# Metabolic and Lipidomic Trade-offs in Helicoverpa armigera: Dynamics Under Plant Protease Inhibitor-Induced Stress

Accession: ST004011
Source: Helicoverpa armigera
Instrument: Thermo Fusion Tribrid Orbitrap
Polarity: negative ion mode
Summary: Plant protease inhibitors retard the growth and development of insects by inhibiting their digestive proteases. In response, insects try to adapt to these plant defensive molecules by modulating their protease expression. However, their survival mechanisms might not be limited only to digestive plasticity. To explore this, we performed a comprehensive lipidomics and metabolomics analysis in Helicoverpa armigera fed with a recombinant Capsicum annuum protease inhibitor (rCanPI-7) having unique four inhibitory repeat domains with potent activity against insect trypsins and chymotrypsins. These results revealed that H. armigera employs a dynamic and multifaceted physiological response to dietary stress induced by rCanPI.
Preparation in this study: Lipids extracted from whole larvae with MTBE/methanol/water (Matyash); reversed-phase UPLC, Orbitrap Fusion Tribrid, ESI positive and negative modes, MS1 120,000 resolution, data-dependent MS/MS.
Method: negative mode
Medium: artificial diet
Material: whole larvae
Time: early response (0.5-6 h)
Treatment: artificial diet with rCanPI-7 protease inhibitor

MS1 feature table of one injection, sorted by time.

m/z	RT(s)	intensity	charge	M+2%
226.966	307	1.2e4	-	-
368.889	309	2.7e4	-	-
349.241	309	9.7e3	-	-
888.234	311	1.8e4	-	-
366.301	311	1.2e4	-	-
638.436	311	1.2e4	-	-
674.243	311	9.0e3	-	-
636.349	313	8.9e4	1	-
548.297	313	8.8e4	1	-
616.284	313	5.4e4	1	-
684.272	313	3.9e4	1	-
752.259	313	3.2e4	1	-
820.247	313	2.5e4	-	-
737.358	313	1.8e4	-	-
976.286	313	1.3e4	1	-
694.308	313	1.2e4	-	-
841.315	313	1.2e4	-	-
606.256	313	9.6e3	-	-
626.320	313	9.5e3	-	-
1024.209	313	9.3e3	-	-
538.268	313	9.3e3	-	-
704.337	315	6.2e4	1	-
772.324	315	3.8e4	-	-
640.370	315	3.1e4	1	-
352.285	315	2.7e4	-	-
506.861	315	1.3e4	-	-
433.218	315	1.1e4	-	-
1044.274	315	9.3e3	-	-
691.368	316	4.3e4	1	-
365.231	316	3.2e4	-	-
637.432	316	2.1e4	-	-
759.355	316	1.4e4	-	-
902.282	316	9.2e3	-	-
494.289	318	1.4e4	-	-
501.205	318	1.1e4	-	-
412.192	320	1.9e4	-	-
474.192	320	1.7e4	-	-
428.187	320	1.2e4	-	-
464.163	320	9.2e3	-	-
667.265	322	6.5e4	1	-
653.345	322	2.7e4	1	-
624.369	322	1.6e4	-	-
697.341	322	1.4e4	-	-
364.877	322	1.3e4	-	-
277.122	322	1.3e4	-	-
629.384	322	1.2e4	-	-
679.367	322	1.0e4	-	-
508.341	323	2.7e4	-	-
432.865	323	1.9e4	-	-
574.848	323	1.0e4	-	-
506.325	325	4.9e4	1	-
636.828	325	1.6e4	-	-
605.888	325	1.6e4	-	-
662.829	325	1.5e4	-	-
434.862	325	1.3e4	-	-
523.273	327	5.4e4	1	-
537.900	327	2.0e4	-	-
393.893	327	1.2e4	-	-
570.836	327	1.1e4	-	-
435.894	327	9.2e3	-	-
353.142	329	2.5e4	-	-
568.840	329	2.2e4	-	-
398.140	329	1.6e4	-	-
502.849	329	1.2e4	-	-
578.869	331	8.2e4	1	-
409.296	331	4.0e4	1	-
640.839	331	3.0e4	-	-
572.852	331	2.9e4	-	-
708.827	331	2.2e4	-	-
500.852	331	2.0e4	-	-
261.134	331	1.5e4	-	-
532.866	331	1.2e4	-	-
638.824	331	1.2e4	-	-
428.961	331	1.1e4	-	-
366.874	331	8.9e3	-	-
646.856	332	6.0e4	1	-
714.844	332	4.4e4	-	-
469.913	332	2.1e4	-	-
531.276	332	1.2e4	-	-
296.890	332	1.2e4	-	-
467.265	332	1.1e4	-	-
360.974	332	1.1e4	-	-
802.817	332	1.0e4	-	-
689.354	332	1.0e4	-	-
511.885	332	9.5e3	-	-
365.246	334	8.3e4	1	39
429.195	334	6.9e4	1	-
672.859	334	3.0e4	-	-
253.217	334	3.0e4	1	-
743.437	334	2.1e4	1	-
445.190	334	1.8e4	-	-
850.818	334	1.4e4	-	-
353.306	334	1.2e4	-	-
269.139	334	8.9e3	-	-
724.872	336	8.4e4	1	-
583.494	336	1.7e4	-	-
704.815	336	1.1e4	-	-
784.828	336	1.1e4	-	-
650.868	338	8.8e4	-	-
718.856	338	5.9e4	1	-
